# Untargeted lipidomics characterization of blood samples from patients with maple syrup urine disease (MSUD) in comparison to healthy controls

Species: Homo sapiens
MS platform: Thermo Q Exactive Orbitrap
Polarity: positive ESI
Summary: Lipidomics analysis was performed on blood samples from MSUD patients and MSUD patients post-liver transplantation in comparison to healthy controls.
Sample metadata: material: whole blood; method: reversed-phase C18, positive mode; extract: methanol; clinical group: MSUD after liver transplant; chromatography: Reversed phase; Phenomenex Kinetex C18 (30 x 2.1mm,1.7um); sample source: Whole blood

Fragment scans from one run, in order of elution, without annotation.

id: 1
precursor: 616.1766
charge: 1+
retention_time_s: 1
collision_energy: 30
mz: [122.039, 128.039, 222.033, 239.838, 288.153, 308.753, 363.405, 557.158, 616.175]
y: [45.2, 40.6, 45.0, 46.9, 53.7, 41.4, 45.7, 62.6, 100.0]

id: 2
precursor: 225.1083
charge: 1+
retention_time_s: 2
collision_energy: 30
mz: [81.886, 101.009, 119.019, 124.025, 137.029, 142.035, 160.046, 161.066, 179.076]
y: [4.6, 5.9, 57.5, 7.8, 25.6, 100.0, 31.7, 40.1, 35.1]

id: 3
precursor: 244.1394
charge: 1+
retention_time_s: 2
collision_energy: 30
mz: [87.025, 101.009, 119.019, 137.029, 142.035, 161.066, 179.077]
y: [8.6, 15.0, 100.0, 19.3, 47.8, 68.6, 24.4]

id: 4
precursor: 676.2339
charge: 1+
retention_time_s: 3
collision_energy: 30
mz: [61.740, 82.780, 91.556, 95.529, 108.518, 164.791, 247.584, 330.458, 557.160, 616.176]
y: [30.9, 28.6, 62.9, 29.8, 38.1, 35.2, 36.1, 31.5, 49.8, 100.0]

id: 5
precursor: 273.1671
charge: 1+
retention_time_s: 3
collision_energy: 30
mz: [55.254, 55.886, 63.647, 65.088, 84.130, 90.810, 91.550, 97.581, 151.124, 273.166]
y: [10.2, 10.0, 8.7, 8.9, 9.7, 9.5, 9.7, 9.5, 11.1, 100.0]

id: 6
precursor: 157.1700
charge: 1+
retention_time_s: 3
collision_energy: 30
mz: [68.052, 69.134, 70.066, 70.466, 73.115, 91.552, 157.170]
y: [8.3, 9.0, 8.0, 8.0, 8.5, 18.9, 100.0]

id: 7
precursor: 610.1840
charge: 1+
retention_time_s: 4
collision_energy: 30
mz: [53.928, 86.949, 100.024, 108.969, 169.881, 207.213, 285.010, 334.001, 508.080, 568.442]
y: [62.9, 72.9, 81.6, 94.8, 85.4, 87.2, 100.0, 87.7, 90.8, 96.5]

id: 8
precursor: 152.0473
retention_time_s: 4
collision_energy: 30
mz: [58.066, 59.074, 124.076, 152.047]
y: [14.7, 27.7, 6.4, 100.0]

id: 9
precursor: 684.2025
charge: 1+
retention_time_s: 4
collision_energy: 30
mz: [56.983, 197.036, 231.127, 272.890, 282.745, 533.226]
y: [60.9, 75.6, 87.4, 70.6, 100.0, 89.6]

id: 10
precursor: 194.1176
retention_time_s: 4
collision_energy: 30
mz: [58.066, 117.928, 126.117, 135.044, 171.010, 191.146, 194.117]
y: [9.1, 8.5, 8.1, 20.1, 8.6, 7.9, 100.0]

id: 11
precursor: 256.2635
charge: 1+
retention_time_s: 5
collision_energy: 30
mz: [56.324, 57.785, 63.061, 69.320, 83.533, 89.731, 91.550, 91.555, 107.694, 171.316]
y: [30.4, 34.3, 33.1, 30.1, 30.8, 30.2, 46.0, 100.0, 34.1, 37.6]

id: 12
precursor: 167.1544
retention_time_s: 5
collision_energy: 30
mz: [80.115, 96.948, 107.086, 121.017, 149.024, 167.154]
y: [8.3, 9.3, 14.9, 10.6, 19.1, 100.0]

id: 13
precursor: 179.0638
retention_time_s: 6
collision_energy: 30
mz: [103.099, 130.911, 148.951, 158.185, 179.064]
y: [14.8, 17.4, 15.3, 18.2, 100.0]

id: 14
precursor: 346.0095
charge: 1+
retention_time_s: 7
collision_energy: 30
mz: [55.209, 58.403, 73.083, 91.555, 91.609, 107.690, 108.462, 115.609, 122.234, 188.773]
y: [73.7, 70.2, 69.3, 90.0, 70.3, 81.9, 81.3, 100.0, 74.7, 80.7]

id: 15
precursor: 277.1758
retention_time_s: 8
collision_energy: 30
mz: [59.996, 63.092, 100.076, 157.050, 174.113, 246.902, 277.177]
y: [34.4, 39.8, 47.4, 53.6, 86.6, 48.3, 100.0]

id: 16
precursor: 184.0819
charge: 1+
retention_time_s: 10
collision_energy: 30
mz: [93.025, 119.019, 137.029, 138.948, 142.035]
y: [22.9, 100.0, 62.6, 26.6, 41.1]

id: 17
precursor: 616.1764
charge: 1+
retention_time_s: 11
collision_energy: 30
mz: [62.993, 130.979, 161.857, 173.093, 352.163, 369.371, 616.171]
y: [26.9, 37.6, 32.0, 36.2, 42.6, 35.9, 100.0]

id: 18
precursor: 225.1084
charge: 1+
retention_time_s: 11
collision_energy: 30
mz: [101.009, 112.863, 119.019, 124.025, 137.029, 142.035, 160.046, 161.066, 165.051, 179.076]
y: [20.2, 2.6, 60.1, 9.2, 22.8, 100.0, 34.8, 33.5, 2.9, 27.8]

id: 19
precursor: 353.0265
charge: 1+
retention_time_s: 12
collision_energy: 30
mz: [96.958, 165.979, 183.989, 265.047, 281.039, 293.003, 299.049, 309.037, 325.028, 353.024]
y: [2.8, 2.2, 3.2, 6.2, 17.8, 2.3, 2.5, 9.8, 7.4, 100.0]

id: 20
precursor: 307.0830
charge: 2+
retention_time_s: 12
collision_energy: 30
mz: [84.349, 106.997, 112.896, 114.894, 145.625, 171.808, 176.040, 212.605, 248.847, 253.749]
y: [15.1, 14.5, 100.0, 83.4, 15.3, 17.1, 23.9, 15.3, 14.5, 18.1]

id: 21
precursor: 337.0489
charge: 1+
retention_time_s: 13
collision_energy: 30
mz: [223.091, 247.053, 251.049, 265.064, 277.028, 283.075, 291.044, 293.059, 309.054, 337.049]
y: [1.9, 4.5, 3.0, 38.0, 7.2, 9.3, 2.6, 3.0, 19.4, 100.0]

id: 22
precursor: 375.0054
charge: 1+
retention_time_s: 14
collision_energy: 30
mz: [112.896, 114.893, 129.102, 136.940, 147.112, 196.879, 205.971, 315.067, 356.993, 375.005]
y: [46.9, 7.1, 2.6, 3.3, 3.5, 3.3, 2.6, 8.9, 3.5, 100.0]

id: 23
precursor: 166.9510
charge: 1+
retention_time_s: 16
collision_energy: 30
mz: [83.063, 94.930, 108.012, 120.081, 121.084, 126.022, 133.086, 153.097, 166.951]
y: [4.3, 9.7, 8.0, 15.3, 100.0, 57.6, 3.7, 4.4, 6.3]

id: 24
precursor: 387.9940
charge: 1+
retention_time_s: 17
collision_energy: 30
mz: [94.930, 129.055, 136.940, 160.901, 165.967, 191.982, 192.014, 192.040, 207.989, 208.014]
y: [2.7, 3.7, 8.2, 3.4, 3.4, 7.4, 4.3, 10.0, 16.9, 100.0]

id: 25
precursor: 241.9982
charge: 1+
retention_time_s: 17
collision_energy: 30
mz: [152.069, 176.171, 241.998]
y: [23.4, 18.8, 100.0]

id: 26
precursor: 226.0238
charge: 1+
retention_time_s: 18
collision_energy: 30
mz: [63.976, 92.069, 164.911, 226.025]
y: [64.8, 82.8, 66.1, 100.0]

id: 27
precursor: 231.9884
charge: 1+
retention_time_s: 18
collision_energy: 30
mz: [58.064, 103.852, 146.126, 162.086, 191.077, 218.192, 231.988]
y: [32.9, 35.9, 36.5, 38.5, 42.4, 35.7, 100.0]

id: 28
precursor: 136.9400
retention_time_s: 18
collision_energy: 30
mz: [129.031, 136.941]
y: [89.5, 100.0]

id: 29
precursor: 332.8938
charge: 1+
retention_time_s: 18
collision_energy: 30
mz: [136.940]
y: [100.0]

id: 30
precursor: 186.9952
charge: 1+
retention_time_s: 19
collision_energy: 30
mz: [83.086, 86.909, 88.022, 101.912, 104.993, 112.896]
y: [2.6, 2.4, 6.5, 2.4, 100.0, 4.9]

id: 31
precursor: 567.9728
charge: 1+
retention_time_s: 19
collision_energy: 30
mz: [78.027, 82.017, 136.940, 176.875, 191.981, 207.991, 208.013, 237.070, 348.016, 543.963]
y: [9.4, 8.0, 27.0, 12.4, 9.3, 16.1, 100.0, 8.8, 9.2, 12.5]

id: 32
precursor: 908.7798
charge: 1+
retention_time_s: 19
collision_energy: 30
mz: [112.896, 114.893, 136.941, 161.133, 176.875, 218.945, 234.916, 236.915, 370.431, 716.502]
y: [34.6, 35.7, 100.0, 36.2, 58.0, 41.4, 81.2, 47.5, 36.4, 44.9]

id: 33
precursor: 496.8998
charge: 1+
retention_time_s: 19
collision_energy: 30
mz: [136.940, 218.943, 234.917]
y: [100.0, 16.8, 7.9]

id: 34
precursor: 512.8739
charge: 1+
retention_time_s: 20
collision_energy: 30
mz: [136.940, 218.943, 234.917]
y: [100.0, 13.0, 13.9]

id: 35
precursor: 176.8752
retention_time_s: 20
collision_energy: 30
mz: [78.956, 93.038, 94.930, 176.875]
y: [0.7, 0.6, 4.6, 100.0]

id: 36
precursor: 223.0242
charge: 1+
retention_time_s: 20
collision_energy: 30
mz: [83.639, 89.148, 91.551, 91.557, 92.243, 140.936, 161.577, 165.671, 213.691, 223.023]
y: [19.9, 24.7, 37.1, 29.6, 19.3, 38.9, 19.3, 22.5, 19.3, 100.0]

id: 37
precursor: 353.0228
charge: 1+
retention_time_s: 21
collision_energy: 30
mz: [62.997, 66.942, 80.043, 94.930, 112.896, 232.086, 273.155, 353.024]
y: [27.2, 25.8, 31.1, 38.5, 45.7, 31.2, 30.8, 100.0]

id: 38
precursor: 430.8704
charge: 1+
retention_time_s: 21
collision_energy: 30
mz: [136.940, 234.834, 234.917, 250.809]
y: [100.0, 2.9, 13.0, 2.9]

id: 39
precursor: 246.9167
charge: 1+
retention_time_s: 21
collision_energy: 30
mz: [54.510, 68.458, 99.731, 104.992, 107.358, 140.328, 171.247, 174.259, 199.868, 222.778]
y: [59.9, 68.1, 68.7, 100.0, 80.9, 79.1, 93.6, 77.6, 78.7, 79.7]

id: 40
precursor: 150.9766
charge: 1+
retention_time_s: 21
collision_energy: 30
mz: [87.946, 118.864]
y: [100.0, 96.3]

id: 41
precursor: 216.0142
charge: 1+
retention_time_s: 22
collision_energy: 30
mz: [53.163, 55.812, 55.850, 91.554, 111.447, 129.335, 172.190, 216.014]
y: [30.9, 31.4, 29.1, 81.8, 43.7, 36.2, 35.2, 100.0]

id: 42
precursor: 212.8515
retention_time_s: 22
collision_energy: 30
mz: [112.896, 114.893, 212.852]
y: [1.4, 10.9, 100.0]

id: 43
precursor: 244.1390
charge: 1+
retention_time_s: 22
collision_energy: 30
mz: [86.908, 101.009, 119.019, 119.848, 137.029, 142.035, 154.867, 160.044, 161.066, 179.076]
y: [10.4, 16.0, 88.1, 9.8, 26.6, 65.8, 9.6, 12.4, 100.0, 58.8]

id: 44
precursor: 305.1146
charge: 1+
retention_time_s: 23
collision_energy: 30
mz: [59.965, 106.080, 138.938, 213.792, 223.025, 280.253]
y: [67.3, 70.4, 100.0, 83.1, 94.5, 77.5]

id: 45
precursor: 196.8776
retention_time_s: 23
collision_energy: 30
mz: [56.904, 100.852, 196.878]
y: [2.8, 2.9, 100.0]

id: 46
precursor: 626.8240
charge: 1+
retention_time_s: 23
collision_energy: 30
mz: [82.917, 122.899, 125.994, 136.940, 176.876, 234.917, 328.686, 332.891, 380.005]
y: [3.2, 3.2, 3.5, 100.0, 9.1, 49.8, 3.7, 5.1, 4.1]

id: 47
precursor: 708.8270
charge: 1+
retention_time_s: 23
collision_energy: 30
mz: [72.080, 83.064, 136.940, 155.128, 172.039, 176.876, 206.090, 218.943, 234.916, 316.922]
y: [5.7, 6.5, 100.0, 8.1, 8.3, 7.7, 7.0, 26.5, 48.4, 14.9]

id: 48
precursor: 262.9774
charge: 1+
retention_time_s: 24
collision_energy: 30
mz: [63.917, 82.018, 93.889, 101.009, 119.019, 158.037, 161.066, 171.816, 179.076, 180.905]
y: [30.1, 28.8, 31.7, 40.4, 95.1, 31.1, 100.0, 40.0, 40.3, 44.8]

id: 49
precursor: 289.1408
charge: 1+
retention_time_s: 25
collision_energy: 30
mz: [65.899, 87.204, 91.550, 91.556, 92.416, 105.342, 206.104, 289.140]
y: [40.1, 39.6, 86.7, 100.0, 42.0, 40.3, 48.5, 94.2]

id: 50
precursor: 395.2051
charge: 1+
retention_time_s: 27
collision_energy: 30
mz: [65.806, 71.425, 80.546, 99.471, 155.578, 199.919, 328.294, 395.205]
y: [25.8, 27.5, 26.5, 28.0, 31.2, 31.6, 36.2, 100.0]

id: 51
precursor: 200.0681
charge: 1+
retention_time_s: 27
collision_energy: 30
mz: [98.984, 140.995, 200.068]
y: [52.8, 100.0, 84.0]

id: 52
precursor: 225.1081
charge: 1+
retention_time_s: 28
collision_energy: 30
mz: [82.999, 101.009, 104.886, 119.019, 124.025, 137.029, 142.035, 160.045, 161.066, 179.076]
y: [2.4, 16.6, 2.4, 57.1, 10.2, 19.3, 100.0, 27.0, 35.6, 27.0]

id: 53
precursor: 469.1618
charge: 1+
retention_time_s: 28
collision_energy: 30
mz: [50.697, 53.148, 55.688, 91.553, 374.500, 392.797, 453.070]
y: [44.0, 43.2, 43.3, 100.0, 59.3, 64.3, 64.4]

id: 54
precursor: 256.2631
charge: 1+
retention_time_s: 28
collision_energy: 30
mz: [52.361, 55.573, 91.553, 204.925, 256.263]
y: [52.0, 53.3, 72.5, 54.1, 100.0]

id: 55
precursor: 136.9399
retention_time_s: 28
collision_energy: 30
mz: [59.924, 62.906]
y: [100.0, 99.9]

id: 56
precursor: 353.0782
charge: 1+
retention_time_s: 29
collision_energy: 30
mz: [50.045, 70.319, 83.618, 91.553, 96.803, 97.521, 116.550, 116.899, 117.594]
y: [21.8, 30.4, 25.2, 100.0, 26.0, 24.0, 24.1, 25.0, 24.0]

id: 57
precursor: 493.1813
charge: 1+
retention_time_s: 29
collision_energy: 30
mz: [78.096, 81.058, 141.832, 178.055, 395.205]
y: [58.4, 52.9, 71.4, 65.5, 100.0]

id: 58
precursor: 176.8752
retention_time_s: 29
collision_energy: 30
mz: [69.059, 94.930, 160.884, 176.875]
y: [3.4, 3.3, 3.6, 100.0]

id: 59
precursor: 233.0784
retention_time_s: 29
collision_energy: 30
mz: [59.072, 88.046, 113.061, 233.079]
y: [31.4, 37.8, 41.5, 100.0]

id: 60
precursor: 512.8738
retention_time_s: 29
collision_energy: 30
mz: [50.923, 56.994, 80.989, 136.940, 148.163, 197.994, 218.943, 234.918, 300.948, 462.419]
y: [7.8, 7.6, 8.8, 100.0, 9.2, 8.6, 14.3, 13.6, 10.8, 10.1]

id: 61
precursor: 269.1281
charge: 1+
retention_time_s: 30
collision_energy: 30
mz: [75.872, 104.993, 120.979, 181.810, 226.110, 241.133, 245.740, 254.104, 269.128]
y: [19.3, 76.3, 22.0, 20.6, 30.2, 40.1, 22.8, 100.0, 60.6]

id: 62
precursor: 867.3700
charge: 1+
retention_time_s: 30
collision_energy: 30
mz: [70.054, 85.062, 362.388, 441.724, 453.166]
y: [14.9, 16.1, 18.0, 21.4, 100.0]

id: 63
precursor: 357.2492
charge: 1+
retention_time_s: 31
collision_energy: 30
mz: [72.082, 116.144, 126.830, 176.875, 357.249]
y: [13.2, 11.4, 13.4, 30.9, 100.0]

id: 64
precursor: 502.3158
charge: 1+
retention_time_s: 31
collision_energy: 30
mz: [87.809, 88.113, 91.553, 103.167, 111.821, 113.635, 115.587, 274.635, 279.672, 288.571]
y: [6.8, 100.0, 10.4, 6.7, 7.9, 8.3, 11.2, 8.8, 7.4, 8.8]

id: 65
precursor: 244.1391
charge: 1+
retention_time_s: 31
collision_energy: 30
mz: [101.009, 119.019, 124.025, 137.030, 142.035, 160.046, 161.066, 179.040, 179.076, 184.083]
y: [22.9, 100.0, 6.2, 26.9, 56.0, 19.7, 79.9, 6.5, 58.3, 7.3]

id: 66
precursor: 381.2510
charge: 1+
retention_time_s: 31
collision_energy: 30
mz: [71.099, 203.833, 259.047, 282.351, 381.249]
y: [40.8, 50.9, 51.9, 55.8, 100.0]

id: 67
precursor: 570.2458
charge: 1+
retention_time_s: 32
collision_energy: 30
mz: [131.086, 135.033, 156.042, 176.158, 182.961, 282.100, 352.207, 356.436, 357.345, 418.810]
y: [12.2, 11.1, 100.0, 12.0, 12.3, 13.1, 13.1, 13.4, 13.6, 15.0]

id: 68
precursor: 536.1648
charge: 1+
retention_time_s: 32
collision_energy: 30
mz: [70.926, 121.113, 167.055, 299.061]
y: [25.6, 23.9, 44.1, 100.0]

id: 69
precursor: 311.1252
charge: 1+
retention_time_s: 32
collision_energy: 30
mz: [53.631, 66.467, 69.689, 77.325, 89.160, 91.552, 102.435, 102.863, 115.217]
y: [87.3, 78.9, 86.1, 76.5, 84.3, 95.0, 76.9, 86.0, 100.0]

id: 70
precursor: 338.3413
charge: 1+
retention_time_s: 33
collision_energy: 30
mz: [63.839, 74.097, 78.885, 80.872, 91.554, 209.497, 223.454, 248.391]
y: [28.9, 24.6, 27.0, 25.6, 100.0, 29.3, 33.3, 30.4]

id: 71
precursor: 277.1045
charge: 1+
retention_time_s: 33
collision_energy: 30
mz: [70.056, 82.876, 139.932, 146.172, 164.963, 277.105]
y: [64.4, 64.5, 69.7, 70.3, 72.5, 100.0]

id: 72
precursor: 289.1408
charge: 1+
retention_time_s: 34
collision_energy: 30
mz: [125.902, 152.182, 169.837, 289.139]
y: [64.7, 64.0, 70.7, 100.0]

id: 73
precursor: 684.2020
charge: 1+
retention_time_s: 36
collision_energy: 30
mz: [143.040, 359.029, 434.025, 466.254]
y: [79.7, 100.0, 82.8, 92.3]

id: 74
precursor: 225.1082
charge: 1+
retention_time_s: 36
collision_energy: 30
mz: [101.009, 119.019, 124.024, 137.029, 142.035, 160.046, 161.066, 165.051, 179.076, 184.082]
y: [8.9, 45.9, 8.7, 20.6, 100.0, 34.3, 37.0, 3.7, 30.1, 4.0]

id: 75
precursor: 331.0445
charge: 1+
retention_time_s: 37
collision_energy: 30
mz: [52.538, 95.473, 98.984, 149.055, 243.500]
y: [40.4, 41.2, 100.0, 44.1, 48.2]

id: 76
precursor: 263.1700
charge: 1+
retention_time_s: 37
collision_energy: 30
mz: [74.989, 85.980, 101.009, 119.019, 137.030, 161.066, 175.111, 179.076]
y: [19.3, 16.9, 20.7, 68.1, 25.6, 100.0, 18.2, 57.2]

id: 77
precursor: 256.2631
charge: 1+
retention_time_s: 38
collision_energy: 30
mz: [51.711, 59.506, 62.166, 65.339, 69.528, 69.971, 95.408, 151.515]
y: [67.9, 73.9, 88.6, 88.3, 91.2, 76.9, 80.0, 100.0]

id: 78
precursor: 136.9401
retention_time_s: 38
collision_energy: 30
mz: [59.972, 88.991]
y: [69.5, 100.0]

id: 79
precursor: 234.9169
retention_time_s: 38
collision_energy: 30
mz: [58.095, 60.057, 60.985, 80.784, 91.552, 136.940]
y: [25.0, 22.4, 23.4, 25.0, 37.1, 100.0]

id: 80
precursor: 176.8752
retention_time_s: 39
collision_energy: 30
mz: [54.848, 57.165, 83.191, 83.446, 84.462, 91.552, 91.557, 109.646, 148.382, 176.875]
y: [11.8, 10.7, 11.0, 13.4, 11.6, 20.0, 11.4, 13.1, 13.9, 100.0]

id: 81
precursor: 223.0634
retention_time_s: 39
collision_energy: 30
mz: [73.048, 77.071, 165.053]
y: [63.9, 66.2, 100.0]

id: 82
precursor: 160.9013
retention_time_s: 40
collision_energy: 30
mz: [82.906, 84.081, 130.086, 160.901]
y: [9.9, 17.1, 10.3, 100.0]

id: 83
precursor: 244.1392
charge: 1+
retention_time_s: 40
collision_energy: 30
mz: [101.009, 119.019, 124.025, 137.030, 142.035, 143.055, 160.045, 161.066, 179.040, 179.076]
y: [27.8, 100.0, 9.0, 35.0, 70.0, 5.8, 23.9, 92.2, 8.6, 54.0]

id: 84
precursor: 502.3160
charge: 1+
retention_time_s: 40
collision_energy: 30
mz: [52.009, 88.113, 91.555, 130.550, 140.410, 208.438, 440.787]
y: [16.1, 100.0, 95.7, 18.4, 17.6, 22.9, 26.0]

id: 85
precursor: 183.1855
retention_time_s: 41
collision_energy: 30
mz: [71.087, 100.911, 119.019, 123.081, 142.035, 160.046, 183.185]
y: [21.6, 16.4, 17.8, 37.2, 29.0, 42.3, 100.0]

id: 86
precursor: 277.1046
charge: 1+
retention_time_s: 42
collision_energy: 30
mz: [53.081, 132.827, 136.888, 157.049, 174.112, 240.804]
y: [37.7, 45.9, 56.5, 68.1, 100.0, 49.5]

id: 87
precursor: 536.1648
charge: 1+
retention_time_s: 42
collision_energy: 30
mz: [51.936, 104.059, 167.055, 284.815, 299.062, 383.940, 412.341, 465.663]
y: [20.8, 22.8, 29.2, 27.4, 100.0, 25.5, 32.2, 27.6]

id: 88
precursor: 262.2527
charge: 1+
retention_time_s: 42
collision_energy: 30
mz: [58.050, 77.040, 160.045, 178.056, 262.253]
y: [19.6, 17.1, 100.0, 62.5, 60.8]

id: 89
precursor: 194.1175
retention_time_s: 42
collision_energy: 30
mz: [58.066, 60.080, 135.044, 194.118]
y: [13.6, 11.1, 46.7, 100.0]

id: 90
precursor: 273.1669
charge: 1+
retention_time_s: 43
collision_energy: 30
mz: [56.330, 65.218, 68.674, 70.504, 91.555, 114.358, 121.514, 136.794, 209.793, 273.167]
y: [11.9, 17.0, 15.0, 12.1, 38.3, 12.8, 15.0, 14.0, 14.1, 100.0]

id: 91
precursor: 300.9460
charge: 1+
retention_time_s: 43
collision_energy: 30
mz: [64.270, 88.492, 91.555, 103.038, 131.075, 136.940]
y: [39.4, 44.1, 86.5, 40.8, 46.7, 100.0]

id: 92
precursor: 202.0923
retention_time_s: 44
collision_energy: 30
mz: [88.990, 102.092, 119.019, 142.035, 189.981]
y: [86.1, 100.0, 84.3, 99.6, 77.0]

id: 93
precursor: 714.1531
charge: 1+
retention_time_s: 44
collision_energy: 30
mz: [82.940, 89.930, 152.061, 373.184, 395.011, 419.459, 441.801, 686.119]
y: [76.8, 80.7, 73.4, 82.8, 100.0, 81.9, 84.2, 95.1]

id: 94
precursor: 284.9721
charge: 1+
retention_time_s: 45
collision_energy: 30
mz: [54.178, 71.524, 81.244, 91.554, 107.413, 222.103, 246.749]
y: [33.6, 38.0, 48.1, 100.0, 45.0, 53.9, 50.7]

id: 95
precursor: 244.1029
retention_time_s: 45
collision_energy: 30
mz: [101.009, 119.019, 124.025, 137.029, 142.035, 160.045, 161.029, 161.066, 179.076, 184.082]
y: [35.0, 100.0, 8.3, 30.2, 49.9, 13.2, 5.8, 74.6, 50.0, 5.3]

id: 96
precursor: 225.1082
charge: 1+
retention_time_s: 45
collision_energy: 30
mz: [82.999, 101.009, 119.019, 124.025, 137.029, 142.035, 160.045, 161.066, 179.039, 179.077]
y: [2.9, 17.9, 60.4, 11.4, 21.0, 100.0, 33.7, 32.4, 2.4, 26.5]

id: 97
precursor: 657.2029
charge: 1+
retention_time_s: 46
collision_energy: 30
mz: [55.032, 140.911, 449.744, 557.164, 616.176]
y: [5.0, 7.2, 7.1, 28.8, 100.0]

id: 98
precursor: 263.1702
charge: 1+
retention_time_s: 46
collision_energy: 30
mz: [67.984, 93.903, 103.918, 119.019, 120.876, 137.030, 156.879, 161.065, 179.076]
y: [17.1, 15.4, 16.2, 83.3, 18.2, 46.2, 17.8, 94.4, 100.0]

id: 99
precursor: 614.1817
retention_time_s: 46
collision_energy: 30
mz: [53.039, 145.834, 374.337, 555.165, 614.184]
y: [37.6, 47.7, 50.1, 100.0, 69.4]

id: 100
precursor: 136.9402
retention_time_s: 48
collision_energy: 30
mz: [137.046, 137.071, 137.097, 137.107]
y: [100.0, 12.4, 11.0, 15.6]

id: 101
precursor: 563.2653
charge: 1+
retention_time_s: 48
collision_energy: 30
mz: [73.032, 75.969, 112.018, 198.121, 307.382, 412.014, 563.266]
y: [11.8, 13.6, 17.5, 15.1, 16.0, 18.2, 100.0]

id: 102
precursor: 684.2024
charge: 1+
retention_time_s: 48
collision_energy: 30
mz: [55.703, 56.731, 79.376, 85.204, 89.506, 91.058, 91.555, 107.768, 153.948, 650.210]
y: [26.5, 25.9, 30.6, 28.3, 26.3, 28.4, 100.0, 26.8, 29.7, 32.7]

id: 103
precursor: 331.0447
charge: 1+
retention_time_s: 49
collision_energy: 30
mz: [85.977, 85.982, 98.985]
y: [53.4, 59.5, 100.0]

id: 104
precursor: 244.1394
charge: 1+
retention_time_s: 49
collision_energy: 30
mz: [101.009, 119.019, 124.025, 137.030, 142.035, 160.045, 161.066, 179.077, 184.082, 197.202]
y: [26.9, 100.0, 5.7, 32.3, 67.8, 20.0, 85.8, 44.6, 6.7, 5.0]

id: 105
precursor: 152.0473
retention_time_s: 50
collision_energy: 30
mz: [58.066, 59.074, 87.979, 124.076, 152.047]
y: [20.2, 27.8, 6.2, 11.6, 100.0]

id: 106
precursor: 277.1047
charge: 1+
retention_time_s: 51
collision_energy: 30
mz: [50.940, 157.049, 174.112, 250.068, 277.105]
y: [37.4, 59.7, 74.8, 52.8, 100.0]

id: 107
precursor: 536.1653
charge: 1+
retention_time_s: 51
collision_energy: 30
mz: [75.039, 120.875, 161.897, 167.055, 172.001, 299.061]
y: [29.6, 34.4, 31.4, 59.7, 35.9, 100.0]

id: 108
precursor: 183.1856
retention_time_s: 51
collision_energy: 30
mz: [71.086, 86.097, 142.035, 160.046, 175.107, 183.186]
y: [23.0, 23.0, 44.5, 17.9, 15.2, 100.0]

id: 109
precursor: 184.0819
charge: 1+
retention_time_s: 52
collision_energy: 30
mz: [68.892, 81.942, 86.097, 101.009, 119.019, 125.000, 137.029, 142.035]
y: [6.5, 7.8, 12.0, 20.2, 100.0, 10.2, 27.3, 44.7]

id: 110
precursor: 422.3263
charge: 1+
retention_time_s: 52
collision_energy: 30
mz: [81.070, 85.029, 95.086, 104.090, 104.955, 109.102, 137.132, 422.324]
y: [21.4, 100.0, 20.4, 9.7, 9.8, 15.3, 14.4, 62.6]

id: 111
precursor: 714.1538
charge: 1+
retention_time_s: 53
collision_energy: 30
mz: [75.218, 91.549, 91.555, 92.730, 102.333, 136.855, 240.158, 453.245]
y: [37.2, 42.6, 100.0, 39.3, 39.6, 46.5, 45.0, 52.8]

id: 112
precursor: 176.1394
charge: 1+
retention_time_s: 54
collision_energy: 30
mz: [61.920, 118.087, 152.824, 176.143]
y: [23.4, 100.0, 27.4, 39.0]

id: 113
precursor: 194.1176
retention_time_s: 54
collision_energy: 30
mz: [53.794, 56.236, 58.066, 78.441, 91.552, 105.377, 115.342, 135.044, 194.118]
y: [7.7, 5.9, 8.6, 7.9, 10.9, 8.0, 8.4, 26.0, 100.0]

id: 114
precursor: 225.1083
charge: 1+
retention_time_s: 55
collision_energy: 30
mz: [101.009, 119.019, 124.025, 137.029, 142.035, 160.045, 161.066, 165.051, 179.076, 184.082]
y: [15.3, 56.7, 10.7, 20.3, 100.0, 34.5, 23.3, 3.3, 27.2, 5.1]

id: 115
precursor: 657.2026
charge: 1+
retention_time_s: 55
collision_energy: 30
mz: [56.917, 93.077, 96.135, 98.047, 324.350, 535.152, 557.085, 557.162, 616.175, 646.004]
y: [4.7, 7.3, 6.6, 6.5, 7.0, 7.7, 8.0, 31.7, 100.0, 7.7]

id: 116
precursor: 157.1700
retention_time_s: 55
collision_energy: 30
mz: [59.442, 66.663, 79.473, 91.553, 115.582, 116.255, 157.170]
y: [6.8, 6.9, 6.9, 7.6, 7.3, 7.3, 100.0]

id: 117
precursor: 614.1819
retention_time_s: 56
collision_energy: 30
mz: [55.044, 214.083, 238.893, 555.168, 614.183]
y: [55.7, 60.9, 58.6, 76.7, 100.0]

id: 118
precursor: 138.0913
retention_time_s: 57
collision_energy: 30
mz: [52.048, 138.091]
y: [1.0, 100.0]
